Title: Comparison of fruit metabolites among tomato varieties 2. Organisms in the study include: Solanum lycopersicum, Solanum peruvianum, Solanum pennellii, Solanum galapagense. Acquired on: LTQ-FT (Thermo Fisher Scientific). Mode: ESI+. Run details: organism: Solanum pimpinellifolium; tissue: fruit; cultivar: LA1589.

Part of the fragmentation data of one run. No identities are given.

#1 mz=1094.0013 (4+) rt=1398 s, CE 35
m=1032.2504;h=8
m=1053.5818;h=11
m=1056.1250;h=15
m=1060.6365;h=24
m=1064.9478;h=33
m=1381.8727;h=48
m=1401.8884;h=8
m=1407.5665;h=11
m=1413.6309;h=16
m=1419.5219;h=100

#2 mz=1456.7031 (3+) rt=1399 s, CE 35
m=1369.4633;h=9
m=1375.2046;h=17
m=1380.8376;h=27
m=1397.5709;h=12
m=1403.5613;h=15
m=1406.8369;h=26
m=1409.3916;h=18
m=1412.7344;h=45
m=1413.3906;h=11
m=1418.6880;h=100

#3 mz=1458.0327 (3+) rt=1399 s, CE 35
m=1363.9979;h=15
m=1375.3895;h=25
m=1376.0159;h=15
m=1381.2871;h=22
m=1403.6158;h=24
m=1407.2572;h=16
m=1409.7411;h=18
m=1413.3276;h=100
m=1418.9132;h=81
m=1419.5188;h=88

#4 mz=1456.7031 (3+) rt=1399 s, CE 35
m=1324.0413;h=9
m=1375.4396;h=9
m=1379.9829;h=17
m=1380.7115;h=15
m=1403.3020;h=32
m=1406.4568;h=37
m=1407.0875;h=11
m=1409.2513;h=10
m=1412.4329;h=57
m=1418.3107;h=100

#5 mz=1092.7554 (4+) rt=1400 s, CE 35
m=1053.1825;h=13
m=1055.7035;h=12
m=1060.0854;h=26
m=1064.4371;h=35
m=1375.2489;h=19
m=1380.7203;h=19
m=1381.3834;h=27
m=1401.1056;h=9
m=1412.9586;h=23
m=1418.8878;h=100

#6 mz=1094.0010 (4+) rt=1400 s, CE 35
m=1053.6672;h=16
m=1056.0826;h=14
m=1057.9199;h=11
m=1060.3311;h=20
m=1064.8480;h=21
m=1370.2554;h=9
m=1381.5992;h=31
m=1382.3442;h=14
m=1414.1028;h=17
m=1419.5309;h=100

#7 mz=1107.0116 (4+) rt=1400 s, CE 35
m=1070.0295;h=19
m=1071.7351;h=11
m=1074.2883;h=46
m=1078.5981;h=31
m=1366.4088;h=12
m=1394.0172;h=17
m=1400.1624;h=47
m=1419.5052;h=11
m=1431.9137;h=14
m=1437.9526;h=100

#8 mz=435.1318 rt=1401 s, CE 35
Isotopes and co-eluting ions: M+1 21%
m=273.0251;h=100
m=417.1006;h=5

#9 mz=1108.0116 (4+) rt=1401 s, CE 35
m=1067.7157;h=28
m=1071.7371;h=22
m=1074.6375;h=51
m=1078.8940;h=48
m=1394.5626;h=22
m=1400.2649;h=41
m=1400.9297;h=18
m=1432.3822;h=40
m=1437.9896;h=100
m=1438.7178;h=57

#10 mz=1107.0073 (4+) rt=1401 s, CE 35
m=1065.7341;h=15
m=1070.2290;h=22
m=1071.8690;h=14
m=1074.5270;h=35
m=1078.7538;h=33
m=1394.6195;h=19
m=1400.4650;h=48
m=1432.3043;h=22
m=1438.0518;h=100
m=1438.7078;h=11

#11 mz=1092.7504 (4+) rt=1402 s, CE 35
m=1032.3213;h=9
m=1048.7621;h=15
m=1055.5326;h=10
m=1060.2534;h=24
m=1064.3187;h=23
m=1380.7833;h=10
m=1381.4979;h=38
m=1407.3683;h=15
m=1413.3267;h=11
m=1418.9570;h=100

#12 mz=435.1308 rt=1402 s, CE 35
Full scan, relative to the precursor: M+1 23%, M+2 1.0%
m=273.0448;h=100

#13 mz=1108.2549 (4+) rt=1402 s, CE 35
m=1065.8710;h=14
m=1067.9927;h=14
m=1070.4576;h=15
m=1074.5032;h=22
m=1075.1426;h=20
m=1079.1858;h=33
m=1395.1492;h=12
m=1400.9034;h=39
m=1432.8082;h=21
m=1438.4862;h=100

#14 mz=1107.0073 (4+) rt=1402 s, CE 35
m=1062.8142;h=16
m=1069.2805;h=27
m=1074.1533;h=36
m=1078.4436;h=57
m=1356.4830;h=32
m=1394.0834;h=41
m=1399.8341;h=71
m=1431.8643;h=44
m=1437.3695;h=100
m=1438.1403;h=18

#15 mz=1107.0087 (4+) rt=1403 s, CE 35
m=1063.0684;h=11
m=1067.4069;h=10
m=1069.9781;h=13
m=1074.3961;h=32
m=1078.7136;h=20
m=1394.3727;h=21
m=1400.0935;h=34
m=1432.2885;h=10
m=1437.8768;h=100
m=1438.7628;h=8

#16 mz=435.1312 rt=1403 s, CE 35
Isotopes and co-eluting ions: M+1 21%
m=273.1261;h=100

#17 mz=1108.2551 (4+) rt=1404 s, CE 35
m=1066.0042;h=9
m=1070.3574;h=20
m=1071.9297;h=16
m=1074.9248;h=27
m=1079.2441;h=35
m=1394.9022;h=14
m=1400.6024;h=32
m=1401.3844;h=10
m=1432.7821;h=15
m=1438.5762;h=100

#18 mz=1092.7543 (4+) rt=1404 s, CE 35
m=1053.0483;h=11
m=1057.2268;h=14
m=1060.1516;h=27
m=1064.4312;h=39
m=1375.2157;h=11
m=1380.6814;h=17
m=1381.4050;h=19
m=1413.0005;h=14
m=1418.7452;h=100
m=1419.4034;h=18

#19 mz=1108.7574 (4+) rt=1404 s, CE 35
m=1068.1644;h=18
m=1070.7330;h=24
m=1072.5577;h=23
m=1075.0845;h=56
m=1079.3877;h=33
m=1395.3949;h=31
m=1401.1881;h=72
m=1433.0300;h=12
m=1438.5494;h=58
m=1439.1721;h=100

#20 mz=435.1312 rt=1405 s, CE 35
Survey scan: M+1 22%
m=273.1007;h=100

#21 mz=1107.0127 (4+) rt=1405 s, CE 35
m=1067.3354;h=9
m=1069.8042;h=24
m=1071.6628;h=15
m=1074.2312;h=30
m=1078.7400;h=22
m=1394.3357;h=15
m=1400.0209;h=49
m=1419.6837;h=8
m=1432.0094;h=16
m=1437.7943;h=100

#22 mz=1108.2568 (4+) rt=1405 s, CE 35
m=1068.1600;h=9
m=1070.3556;h=21
m=1071.9500;h=15
m=1074.8186;h=26
m=1079.2349;h=37
m=1388.9025;h=11
m=1395.1215;h=19
m=1400.7703;h=49
m=1432.6187;h=16
m=1438.5260;h=100

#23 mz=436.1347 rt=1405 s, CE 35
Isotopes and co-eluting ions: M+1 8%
m=273.1276;h=40
m=274.1235;h=100

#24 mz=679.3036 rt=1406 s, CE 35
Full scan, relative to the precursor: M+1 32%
m=401.1207;h=5
m=464.2264;h=17
m=490.0740;h=14
m=508.0986;h=9
m=522.1815;h=35
m=603.1904;h=4
m=611.2823;h=6
m=629.1485;h=11
m=643.0912;h=7
m=647.2182;h=100

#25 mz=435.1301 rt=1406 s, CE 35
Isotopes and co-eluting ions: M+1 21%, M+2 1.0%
m=273.0988;h=100

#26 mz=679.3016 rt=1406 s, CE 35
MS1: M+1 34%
m=401.2507;h=5
m=464.2797;h=18
m=490.1233;h=14
m=507.9839;h=8
m=522.1495;h=29
m=603.2923;h=3
m=611.2311;h=4
m=629.1833;h=13
m=643.1270;h=7
m=647.2125;h=100

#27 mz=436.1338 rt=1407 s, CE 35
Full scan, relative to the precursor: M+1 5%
m=273.1701;h=49
m=274.1371;h=100

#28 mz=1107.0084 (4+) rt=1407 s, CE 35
m=1067.4962;h=8
m=1070.1082;h=25
m=1071.6166;h=17
m=1074.4053;h=32
m=1078.7139;h=31
m=1400.1954;h=58
m=1419.6136;h=10
m=1431.7372;h=10
m=1432.4427;h=15
m=1437.8429;h=100

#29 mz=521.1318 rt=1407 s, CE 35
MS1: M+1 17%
m=153.0093;h=5
m=195.0933;h=3
m=273.1187;h=100
m=297.1345;h=6
m=315.1359;h=8
m=339.1763;h=5
m=381.1320;h=7
m=383.1248;h=2
m=485.1164;h=8
m=502.9813;h=13

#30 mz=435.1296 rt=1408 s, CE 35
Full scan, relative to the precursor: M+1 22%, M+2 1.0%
m=273.0968;h=100

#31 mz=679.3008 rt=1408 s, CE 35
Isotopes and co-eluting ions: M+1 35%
m=401.1962;h=4
m=464.2195;h=17
m=490.1473;h=15
m=508.0438;h=10
m=522.2551;h=32
m=603.1878;h=4
m=611.1985;h=5
m=629.1363;h=14
m=643.1882;h=7
m=647.2183;h=100

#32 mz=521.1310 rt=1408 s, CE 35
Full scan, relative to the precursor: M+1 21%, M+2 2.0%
m=153.0790;h=5
m=195.0548;h=3
m=273.1103;h=100
m=297.1724;h=6
m=315.1808;h=9
m=339.2503;h=5
m=381.1490;h=7
m=383.1040;h=2
m=485.0593;h=7
m=503.1787;h=11

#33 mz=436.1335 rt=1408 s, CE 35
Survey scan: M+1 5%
m=273.0857;h=41
m=274.0838;h=100

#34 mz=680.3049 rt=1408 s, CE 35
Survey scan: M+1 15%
m=465.2095;h=12
m=490.3362;h=4
m=491.2427;h=10
m=509.0921;h=6
m=522.1529;h=8
m=523.1306;h=23
m=612.2524;h=6
m=630.3386;h=12
m=644.1559;h=7
m=648.1498;h=100

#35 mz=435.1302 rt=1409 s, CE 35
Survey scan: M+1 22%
m=273.0798;h=100

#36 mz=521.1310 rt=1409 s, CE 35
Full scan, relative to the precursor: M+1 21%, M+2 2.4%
m=153.0998;h=4
m=195.0349;h=2
m=273.1089;h=100
m=297.1562;h=6
m=315.0756;h=8
m=339.2170;h=4
m=381.1033;h=7
m=383.0881;h=2
m=484.9866;h=7
m=503.1088;h=13

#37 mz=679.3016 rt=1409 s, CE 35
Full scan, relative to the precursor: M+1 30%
m=401.1362;h=5
m=464.2358;h=16
m=490.2023;h=13
m=508.0927;h=8
m=522.1415;h=29
m=603.2089;h=5
m=611.2294;h=5
m=629.1246;h=12
m=643.1281;h=7
m=647.2109;h=100

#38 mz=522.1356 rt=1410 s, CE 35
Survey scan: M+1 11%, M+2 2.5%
m=153.1157;h=7
m=273.1464;h=75
m=274.1287;h=100
m=298.1890;h=5
m=315.0847;h=4
m=316.0629;h=10
m=340.1952;h=6
m=382.1247;h=11
m=486.0165;h=13
m=504.1931;h=16

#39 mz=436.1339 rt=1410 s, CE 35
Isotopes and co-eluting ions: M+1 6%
m=273.0959;h=43
m=274.1057;h=100

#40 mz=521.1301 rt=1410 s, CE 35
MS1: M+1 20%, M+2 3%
m=153.0445;h=5
m=195.1045;h=2
m=273.0930;h=100
m=297.1920;h=6
m=315.1226;h=8
m=339.0426;h=4
m=381.1721;h=7
m=383.1559;h=2
m=485.0964;h=8
m=503.0967;h=13

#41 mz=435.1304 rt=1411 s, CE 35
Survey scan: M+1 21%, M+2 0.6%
m=273.0800;h=100

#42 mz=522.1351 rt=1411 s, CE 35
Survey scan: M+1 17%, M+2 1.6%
m=273.1362;h=100
m=274.1143;h=96
m=298.1525;h=7
m=315.1279;h=7
m=316.1138;h=10
m=340.1814;h=8
m=382.0911;h=9
m=486.0536;h=11
m=503.0874;h=8
m=504.0638;h=20

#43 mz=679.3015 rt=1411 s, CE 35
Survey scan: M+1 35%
m=401.2057;h=6
m=464.2681;h=16
m=490.2433;h=16
m=508.0793;h=11
m=522.1267;h=33
m=603.2402;h=4
m=611.2188;h=6
m=629.1765;h=14
m=643.1437;h=8
m=647.1862;h=100

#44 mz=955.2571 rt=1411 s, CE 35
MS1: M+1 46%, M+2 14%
m=520.4976;h=33
m=630.0359;h=52
m=687.2885;h=34
m=688.4233;h=70
m=792.1137;h=100
m=850.0372;h=63
m=922.3575;h=39
m=923.2079;h=71
m=924.9904;h=66
m=935.9659;h=77

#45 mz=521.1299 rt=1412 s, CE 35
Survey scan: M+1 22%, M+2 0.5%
m=153.1178;h=3
m=195.0645;h=3
m=273.0781;h=100
m=297.1938;h=5
m=315.0701;h=9
m=339.1748;h=5
m=381.1434;h=7
m=383.0208;h=3
m=484.9694;h=7
m=503.0509;h=12

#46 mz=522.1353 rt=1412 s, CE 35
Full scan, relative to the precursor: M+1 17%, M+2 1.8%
m=153.0888;h=6
m=273.1288;h=83
m=274.1167;h=100
m=298.1160;h=6
m=315.0466;h=6
m=316.0781;h=10
m=340.1239;h=7
m=382.1678;h=13
m=486.0768;h=10
m=504.1067;h=25

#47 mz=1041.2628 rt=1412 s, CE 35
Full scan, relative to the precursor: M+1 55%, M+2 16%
m=443.4105;h=23
m=691.3380;h=40
m=704.1874;h=50
m=751.2888;h=59
m=757.3816;h=38
m=835.2236;h=68
m=879.5781;h=100
m=997.3990;h=16
m=1022.6099;h=22
m=1023.3817;h=35

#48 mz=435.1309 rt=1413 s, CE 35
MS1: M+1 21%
m=273.0963;h=100

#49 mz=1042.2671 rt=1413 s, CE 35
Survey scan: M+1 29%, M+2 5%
m=406.4175;h=64
m=455.2865;h=44
m=599.1185;h=92
m=732.9557;h=43
m=794.2269;h=23
m=818.3109;h=84
m=839.5428;h=36
m=880.3175;h=100
m=889.2117;h=95
m=1025.6678;h=99

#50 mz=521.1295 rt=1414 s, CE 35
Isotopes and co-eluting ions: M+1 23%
m=153.0137;h=4
m=195.0901;h=3
m=273.0989;h=100
m=297.2184;h=5
m=315.0364;h=8
m=339.1981;h=5
m=381.1212;h=7
m=383.1086;h=3
m=485.0005;h=7
m=502.9977;h=13

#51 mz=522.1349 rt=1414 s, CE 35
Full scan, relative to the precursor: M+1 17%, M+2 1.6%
m=153.0481;h=5
m=273.1614;h=77
m=274.1267;h=100
m=298.2198;h=7
m=315.0921;h=6
m=316.1422;h=11
m=340.2393;h=5
m=382.0975;h=8
m=486.1712;h=10
m=504.0795;h=26

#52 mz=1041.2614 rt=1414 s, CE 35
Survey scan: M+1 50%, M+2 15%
m=372.3334;h=27
m=653.4882;h=36
m=720.3748;h=18
m=741.3790;h=100
m=868.2913;h=85
m=879.4457;h=37
m=937.8112;h=69

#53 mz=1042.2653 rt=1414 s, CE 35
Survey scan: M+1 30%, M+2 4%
m=435.1214;h=36
m=473.1786;h=33
m=655.1195;h=64
m=685.1508;h=44
m=704.8196;h=25
m=786.3377;h=34
m=793.5155;h=35
m=862.3961;h=44
m=880.3051;h=40
m=1006.0288;h=100

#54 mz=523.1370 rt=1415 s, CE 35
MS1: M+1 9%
m=153.0804;h=9
m=273.0865;h=100
m=274.1581;h=85
m=275.1398;h=96
m=299.1952;h=7
m=315.1335;h=7
m=317.0795;h=11
m=383.0994;h=15
m=486.9492;h=19
m=505.1139;h=52

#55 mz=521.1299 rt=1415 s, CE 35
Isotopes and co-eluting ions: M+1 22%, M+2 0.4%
m=153.0638;h=4
m=195.0969;h=2
m=273.1055;h=100
m=297.1763;h=6
m=315.1219;h=8
m=339.1030;h=6
m=381.1294;h=7
m=383.1421;h=3
m=485.0258;h=7
m=503.0181;h=16

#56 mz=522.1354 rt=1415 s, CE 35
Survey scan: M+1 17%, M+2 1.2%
m=152.9979;h=4
m=273.0827;h=64
m=274.1815;h=100
m=298.1789;h=5
m=315.0502;h=4
m=316.1351;h=10
m=340.0878;h=6
m=382.1172;h=11
m=486.0212;h=11
m=503.9927;h=23

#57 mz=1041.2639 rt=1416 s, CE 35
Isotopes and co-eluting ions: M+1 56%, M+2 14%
m=420.8135;h=40
m=721.0373;h=28
m=884.0746;h=60
m=996.7117;h=44
m=1006.4635;h=29
m=1025.9316;h=100

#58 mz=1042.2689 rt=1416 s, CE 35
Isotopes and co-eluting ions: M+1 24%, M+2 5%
m=366.0786;h=27
m=578.6458;h=42
m=687.2537;h=48
m=700.4562;h=61
m=766.9706;h=27
m=879.7778;h=38
m=894.4760;h=33
m=982.5956;h=55
m=992.2026;h=26
m=1024.2734;h=100

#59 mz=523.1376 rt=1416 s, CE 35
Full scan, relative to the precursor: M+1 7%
m=273.1051;h=90
m=274.0966;h=77
m=275.1942;h=100
m=299.2699;h=9
m=316.2770;h=10
m=317.1942;h=10
m=383.1176;h=17
m=441.7742;h=19
m=486.9445;h=22
m=505.0187;h=52

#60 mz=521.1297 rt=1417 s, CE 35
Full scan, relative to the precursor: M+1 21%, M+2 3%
m=153.0721;h=4
m=195.0530;h=3
m=273.0858;h=100
m=297.1493;h=5
m=315.0884;h=9
m=339.2285;h=5
m=381.1810;h=7
m=383.1090;h=3
m=484.9754;h=8
m=503.0123;h=13

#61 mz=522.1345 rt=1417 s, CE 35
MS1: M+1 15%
m=153.0907;h=6
m=273.0902;h=66
m=274.0856;h=100
m=298.1407;h=5
m=315.1121;h=5
m=316.1066;h=10
m=340.1954;h=6
m=382.1116;h=10
m=486.1556;h=11
m=504.0073;h=23

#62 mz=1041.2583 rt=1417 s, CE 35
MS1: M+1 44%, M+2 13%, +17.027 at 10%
m=416.2147;h=100
m=629.9719;h=85
m=781.1848;h=85
m=861.4421;h=40
m=896.3285;h=38
m=910.7104;h=33
m=991.2755;h=10
m=1009.5242;h=46

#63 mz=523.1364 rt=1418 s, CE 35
m=153.1231;h=6
m=273.0821;h=87
m=274.0969;h=68
m=275.1345;h=100
m=316.0737;h=7
m=317.1434;h=11
m=383.2375;h=13
m=441.7490;h=22
m=487.0588;h=21
m=505.0447;h=43

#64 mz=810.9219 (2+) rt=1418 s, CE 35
m=680.0278;h=81
m=722.5831;h=18
m=736.4011;h=100
m=737.0085;h=63
m=788.1085;h=23
m=793.1882;h=11
m=1065.4685;h=12
m=1164.5620;h=25
m=1165.5376;h=16
m=1221.5448;h=13

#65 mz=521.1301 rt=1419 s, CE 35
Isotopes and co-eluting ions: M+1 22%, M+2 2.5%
m=153.0022;h=4
m=195.1255;h=3
m=273.0992;h=100
m=297.1135;h=4
m=315.1156;h=9
m=339.2045;h=5
m=381.0886;h=8
m=383.0998;h=2
m=485.0391;h=7
m=503.0598;h=14

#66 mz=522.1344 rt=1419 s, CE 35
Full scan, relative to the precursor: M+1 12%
m=153.1270;h=5
m=273.0865;h=68
m=274.1012;h=100
m=298.1459;h=5
m=315.0980;h=5
m=316.2118;h=9
m=382.0905;h=11
m=486.0323;h=12
m=503.6105;h=7
m=504.2639;h=17

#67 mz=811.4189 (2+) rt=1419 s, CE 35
m=666.6308;h=13
m=680.2525;h=48
m=680.9508;h=18
m=722.8160;h=12
m=736.7808;h=100
m=737.4779;h=34
m=788.5547;h=22
m=794.0098;h=10
m=1164.5061;h=8
m=1165.4966;h=18

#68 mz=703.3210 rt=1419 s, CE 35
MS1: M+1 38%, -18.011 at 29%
m=287.2057;h=29
m=541.0619;h=63
m=552.5730;h=35
m=563.8526;h=36
m=649.2621;h=37
m=653.2448;h=39
m=658.9659;h=30
m=662.6671;h=96
m=671.1408;h=100
m=685.0701;h=93

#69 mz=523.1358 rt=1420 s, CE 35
m=273.0958;h=91
m=274.0759;h=77
m=275.1119;h=100
m=299.0471;h=9
m=315.2572;h=11
m=317.2584;h=11
m=383.1691;h=13
m=441.7539;h=30
m=487.1755;h=19
m=505.0441;h=64

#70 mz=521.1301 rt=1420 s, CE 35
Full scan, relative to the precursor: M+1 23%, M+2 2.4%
m=153.1193;h=5
m=195.0901;h=3
m=273.0497;h=100
m=297.1556;h=6
m=315.1620;h=8
m=339.1788;h=5
m=381.0981;h=6
m=383.0632;h=3
m=485.0075;h=8
m=503.0926;h=12

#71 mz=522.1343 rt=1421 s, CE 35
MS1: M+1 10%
m=153.1190;h=7
m=273.0770;h=69
m=274.0937;h=100
m=298.1627;h=7
m=315.1738;h=6
m=316.2057;h=10
m=340.1522;h=7
m=382.1255;h=12
m=485.9790;h=13
m=504.0107;h=23

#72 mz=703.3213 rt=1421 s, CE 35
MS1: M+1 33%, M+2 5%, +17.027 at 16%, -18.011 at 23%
m=319.0835;h=22
m=536.5665;h=22
m=541.3438;h=39
m=553.8128;h=35
m=582.1732;h=25
m=649.7719;h=15
m=653.0674;h=16
m=658.9838;h=41
m=679.7211;h=37
m=685.1512;h=100

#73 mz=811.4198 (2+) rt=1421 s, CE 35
m=666.2626;h=9
m=680.2774;h=48
m=680.9974;h=15
m=722.8254;h=11
m=736.5086;h=24
m=737.1398;h=100
m=788.4890;h=25
m=793.5761;h=8
m=1165.5027;h=20
m=1222.5262;h=8

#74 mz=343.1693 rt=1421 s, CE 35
m=198.2126;h=2
m=222.2030;h=16
m=254.1111;h=100
m=325.2474;h=12

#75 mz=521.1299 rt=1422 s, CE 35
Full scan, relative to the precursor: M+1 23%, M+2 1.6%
m=153.0168;h=4
m=195.0438;h=3
m=273.0817;h=100
m=297.1909;h=6
m=315.1019;h=8
m=339.1772;h=5
m=381.1948;h=8
m=383.2023;h=2
m=485.0522;h=8
m=503.0048;h=12

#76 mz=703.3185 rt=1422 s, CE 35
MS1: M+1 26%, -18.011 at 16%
m=455.2664;h=92
m=523.2790;h=99
m=560.6179;h=46
m=615.5421;h=52
m=636.6131;h=67
m=649.4930;h=62
m=658.9260;h=88
m=685.0535;h=100
m=685.9869;h=78
m=688.0712;h=65

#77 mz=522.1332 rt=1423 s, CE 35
m=273.0962;h=77
m=274.0604;h=100
m=298.1442;h=7
m=315.1001;h=7
m=316.1193;h=9
m=340.1771;h=6
m=382.0832;h=10
m=485.9887;h=13
m=503.3455;h=7
m=504.1382;h=26

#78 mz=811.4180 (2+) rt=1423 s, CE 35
m=666.3400;h=14
m=680.3813;h=59
m=722.9666;h=16
m=736.5680;h=37
m=737.2050;h=100
m=788.5226;h=22
m=793.6537;h=11
m=1164.5735;h=9
m=1165.5582;h=19
m=1222.5701;h=9

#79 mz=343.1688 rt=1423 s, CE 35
m=198.1698;h=2
m=222.1494;h=16
m=254.1434;h=100
m=325.1510;h=13

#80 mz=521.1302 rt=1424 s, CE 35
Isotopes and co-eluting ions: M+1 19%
m=153.1344;h=4
m=195.1513;h=2
m=273.1313;h=100
m=297.2202;h=6
m=315.0615;h=9
m=339.1537;h=5
m=381.1924;h=7
m=383.0911;h=3
m=485.0934;h=8
m=503.0134;h=14

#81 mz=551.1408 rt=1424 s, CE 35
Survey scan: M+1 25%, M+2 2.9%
m=179.1477;h=4
m=195.0056;h=3
m=303.1024;h=100
m=327.1302;h=6
m=345.1083;h=9
m=369.2057;h=5
m=383.1491;h=3
m=411.1127;h=8
m=514.9229;h=9
m=532.9971;h=17

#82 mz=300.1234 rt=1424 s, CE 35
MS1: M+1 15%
m=121.1004;h=5
m=138.1772;h=4
m=147.0474;h=100
m=163.1116;h=37

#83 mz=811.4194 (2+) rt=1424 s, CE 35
m=666.3985;h=17
m=680.2374;h=54
m=680.9626;h=15
m=723.0599;h=14
m=736.4572;h=31
m=737.1556;h=100
m=788.2553;h=15
m=794.0160;h=10
m=1164.5326;h=10
m=1165.5088;h=17

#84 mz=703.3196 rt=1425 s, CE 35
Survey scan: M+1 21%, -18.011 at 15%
m=293.3127;h=16
m=357.1546;h=16
m=398.9600;h=16
m=455.4309;h=16
m=481.6505;h=14
m=531.6364;h=14
m=541.3195;h=14
m=658.9662;h=34
m=676.9057;h=20
m=685.2341;h=100

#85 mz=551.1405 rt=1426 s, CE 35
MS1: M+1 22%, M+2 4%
m=179.0744;h=4
m=303.1228;h=100
m=327.1428;h=5
m=345.0998;h=8
m=369.2385;h=4
m=383.1942;h=4
m=401.0632;h=3
m=411.1925;h=7
m=514.9786;h=9
m=533.0486;h=16

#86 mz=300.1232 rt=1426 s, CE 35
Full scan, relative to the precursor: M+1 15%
m=121.0683;h=3
m=138.1476;h=3
m=147.0330;h=100
m=163.0136;h=29

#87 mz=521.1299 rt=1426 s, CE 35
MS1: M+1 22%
m=153.0703;h=4
m=195.1252;h=3
m=273.0936;h=100
m=297.1298;h=4
m=315.1725;h=8
m=339.2148;h=5
m=381.2028;h=7
m=485.1061;h=8
m=503.0558;h=15

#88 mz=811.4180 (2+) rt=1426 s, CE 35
m=666.5389;h=9
m=680.3738;h=46
m=723.0866;h=12
m=736.9158;h=100
m=788.3332;h=13
m=789.0069;h=6
m=1066.4102;h=6
m=1164.5239;h=7
m=1165.5312;h=16
m=1222.5212;h=7

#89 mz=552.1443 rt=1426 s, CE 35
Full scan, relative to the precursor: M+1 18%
m=179.1234;h=5
m=303.1384;h=78
m=304.1457;h=100
m=328.2339;h=5
m=345.0929;h=7
m=346.1822;h=11
m=412.1300;h=7
m=516.1432;h=11
m=533.2535;h=9
m=534.0867;h=24

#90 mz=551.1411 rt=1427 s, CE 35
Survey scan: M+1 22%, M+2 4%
m=179.0808;h=4
m=303.1456;h=100
m=327.1843;h=5
m=345.0693;h=10
m=369.1979;h=5
m=383.0870;h=4
m=400.9657;h=3
m=411.0916;h=7
m=515.0126;h=8
m=533.0739;h=18

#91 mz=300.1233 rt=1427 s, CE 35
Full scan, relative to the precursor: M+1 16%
m=121.1422;h=2
m=138.1038;h=2
m=147.0438;h=100
m=163.0719;h=22

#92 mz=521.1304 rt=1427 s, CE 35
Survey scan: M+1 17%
m=152.9857;h=4
m=195.0915;h=3
m=273.0695;h=100
m=297.1522;h=5
m=315.0906;h=9
m=339.1237;h=4
m=381.1437;h=8
m=383.1039;h=2
m=484.9882;h=7
m=502.9676;h=19

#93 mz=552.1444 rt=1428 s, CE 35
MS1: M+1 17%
m=179.1102;h=5
m=303.0872;h=67
m=304.0352;h=100
m=328.1711;h=7
m=345.1073;h=6
m=346.1476;h=6
m=412.1575;h=9
m=516.1837;h=13
m=533.2942;h=6
m=533.9898;h=28

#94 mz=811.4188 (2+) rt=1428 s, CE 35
m=666.5616;h=18
m=679.8901;h=16
m=680.4963;h=51
m=722.8604;h=15
m=736.7486;h=100
m=737.5715;h=29
m=788.4872;h=24
m=793.7496;h=11
m=1066.4617;h=9
m=1165.5688;h=20

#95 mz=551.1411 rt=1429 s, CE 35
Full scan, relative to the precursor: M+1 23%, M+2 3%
m=179.0222;h=4
m=303.0860;h=100
m=327.1976;h=4
m=345.0923;h=8
m=369.1230;h=5
m=383.0857;h=4
m=401.0876;h=3
m=411.1793;h=7
m=515.0278;h=7
m=533.0618;h=18

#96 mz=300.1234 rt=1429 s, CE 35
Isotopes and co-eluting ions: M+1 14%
m=147.0423;h=100
m=163.0152;h=18

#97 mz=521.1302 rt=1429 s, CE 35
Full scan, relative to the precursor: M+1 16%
m=195.1483;h=3
m=273.1209;h=100
m=297.2527;h=5
m=315.0598;h=9
m=339.0981;h=4
m=369.0530;h=5
m=381.0286;h=10
m=399.0740;h=3
m=484.9629;h=8
m=503.0229;h=25

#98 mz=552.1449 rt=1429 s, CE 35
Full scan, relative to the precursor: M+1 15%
m=303.0823;h=93
m=304.0792;h=100
m=328.1420;h=5
m=345.0853;h=6
m=346.1700;h=7
m=383.0129;h=5
m=412.1436;h=8
m=516.1455;h=12
m=532.9997;h=7
m=534.0854;h=30

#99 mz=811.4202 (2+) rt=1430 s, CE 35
m=666.4973;h=13
m=680.2424;h=46
m=680.9794;h=13
m=723.0186;h=13
m=736.7661;h=100
m=737.4615;h=30
m=788.3439;h=16
m=793.6271;h=10
m=1066.4979;h=7
m=1165.5404;h=17

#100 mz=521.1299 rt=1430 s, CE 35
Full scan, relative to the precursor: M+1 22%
m=273.1198;h=100
m=297.2136;h=4
m=315.0651;h=9
m=339.1317;h=3
m=369.0289;h=7
m=381.1000;h=11
m=383.0202;h=3
m=399.0118;h=5
m=484.9655;h=8
m=503.0278;h=32

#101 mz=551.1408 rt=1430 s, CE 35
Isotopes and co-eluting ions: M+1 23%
m=179.1717;h=5
m=195.1277;h=4
m=303.1016;h=100
m=327.0974;h=5
m=345.1772;h=10
m=369.1851;h=5
m=401.1295;h=4
m=411.1642;h=7
m=515.0583;h=9
m=533.1061;h=24

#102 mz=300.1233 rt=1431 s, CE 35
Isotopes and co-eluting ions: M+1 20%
m=138.1638;h=2
m=147.0277;h=100
m=163.0644;h=14

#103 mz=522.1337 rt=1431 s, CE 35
m=273.1187;h=70
m=274.1400;h=100
m=298.1850;h=5
m=316.1082;h=16
m=340.1502;h=5
m=370.0322;h=6
m=382.1274;h=20
m=384.1170;h=5
m=486.1187;h=17
m=503.9738;h=54

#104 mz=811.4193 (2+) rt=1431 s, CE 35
m=666.2043;h=14
m=680.2347;h=56
m=680.9482;h=16
m=722.7690;h=12
m=736.7595;h=100
m=737.4998;h=38
m=788.6899;h=20
m=793.9612;h=9
m=1164.5128;h=9
m=1165.5422;h=23

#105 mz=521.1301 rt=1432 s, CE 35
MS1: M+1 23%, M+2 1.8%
m=273.0880;h=100
m=297.1683;h=5
m=315.0495;h=13
m=339.0938;h=5
m=369.0673;h=8
m=381.1216;h=14
m=383.1413;h=3
m=399.0177;h=6
m=484.9615;h=10
m=502.9888;h=39

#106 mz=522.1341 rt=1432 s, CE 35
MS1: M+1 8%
m=273.0917;h=61
m=274.2027;h=100
m=298.1433;h=8
m=315.0967;h=6
m=316.1594;h=20
m=340.1346;h=7
m=370.0425;h=8
m=382.1888;h=20
m=486.0478;h=21
m=504.1163;h=69

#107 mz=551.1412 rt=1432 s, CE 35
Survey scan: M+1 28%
m=179.1582;h=4
m=195.1383;h=4
m=303.0977;h=100
m=327.2402;h=7
m=345.1451;h=14
m=369.1940;h=7
m=383.1062;h=6
m=411.1883;h=9
m=515.0914;h=13
m=532.9839;h=38

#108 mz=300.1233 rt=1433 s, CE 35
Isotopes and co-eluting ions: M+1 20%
m=147.0459;h=100
m=163.0612;h=14

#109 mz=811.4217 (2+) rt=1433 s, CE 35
m=666.4935;h=15
m=680.2402;h=48
m=680.9862;h=19
m=722.7984;h=14
m=736.8050;h=100
m=737.5104;h=31
m=788.5262;h=23
m=793.9453;h=8
m=1164.6682;h=9
m=1165.5787;h=18

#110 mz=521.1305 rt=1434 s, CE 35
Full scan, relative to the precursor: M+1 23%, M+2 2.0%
m=195.1583;h=5
m=273.1323;h=100
m=297.2106;h=8
m=315.0916;h=18
m=339.1872;h=6
m=369.0504;h=9
m=381.0646;h=18
m=399.0383;h=5
m=484.9805;h=15
m=503.0158;h=48

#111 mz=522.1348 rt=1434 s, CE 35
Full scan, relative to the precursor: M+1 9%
m=273.0734;h=69
m=274.0818;h=100
m=297.0927;h=7
m=298.1837;h=11
m=315.0081;h=11
m=316.0804;h=22
m=340.1330;h=11
m=382.1127;h=23
m=486.1478;h=23
m=503.9091;h=81

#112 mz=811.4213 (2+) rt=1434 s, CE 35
m=666.2556;h=12
m=680.2990;h=52
m=681.0451;h=13
m=722.9902;h=15
m=736.7689;h=100
m=737.4686;h=32
m=788.5143;h=23
m=1164.4934;h=8
m=1165.5259;h=19
m=1222.5398;h=8

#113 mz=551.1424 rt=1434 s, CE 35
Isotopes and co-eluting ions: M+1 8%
m=179.0605;h=4
m=194.9980;h=9
m=303.1901;h=100
m=327.1426;h=11
m=345.1301;h=23
m=369.2272;h=9
m=383.1507;h=4
m=411.1749;h=14
m=514.9415;h=27
m=533.0715;h=83

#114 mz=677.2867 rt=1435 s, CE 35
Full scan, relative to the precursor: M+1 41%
m=257.1659;h=13
m=310.9581;h=9
m=394.1907;h=13
m=493.4536;h=13
m=515.3449;h=23
m=522.9337;h=15
m=641.4166;h=13
m=645.2105;h=14
m=659.2618;h=100
m=661.3981;h=15

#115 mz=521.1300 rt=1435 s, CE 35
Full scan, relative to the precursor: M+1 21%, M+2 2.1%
m=195.1322;h=5
m=273.0604;h=100
m=297.0783;h=10
m=315.1155;h=24
m=339.1967;h=9
m=369.0422;h=8
m=381.1108;h=20
m=383.1282;h=5
m=484.9772;h=18
m=503.0755;h=54

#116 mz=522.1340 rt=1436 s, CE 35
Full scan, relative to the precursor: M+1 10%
m=273.0889;h=57
m=274.1917;h=100
m=298.1665;h=12
m=315.1082;h=12
m=316.1541;h=27
m=340.1100;h=12
m=382.1037;h=27
m=384.0523;h=7
m=486.0371;h=42
m=504.0145;h=98

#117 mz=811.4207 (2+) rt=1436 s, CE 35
m=666.1153;h=13
m=680.2123;h=55
m=681.0017;h=17
m=722.7681;h=13
m=736.7696;h=100
m=737.4629;h=33
m=788.5287;h=26
m=793.7322;h=10
m=1165.4879;h=23
m=1222.5686;h=11

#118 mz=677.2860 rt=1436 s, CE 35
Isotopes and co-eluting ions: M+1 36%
m=361.2554;h=6
m=429.5267;h=8
m=515.2200;h=28
m=519.9213;h=8
m=569.5795;h=6
m=594.9276;h=10
m=596.1468;h=16
m=645.2619;h=10
m=654.8163;h=7
m=659.1906;h=100
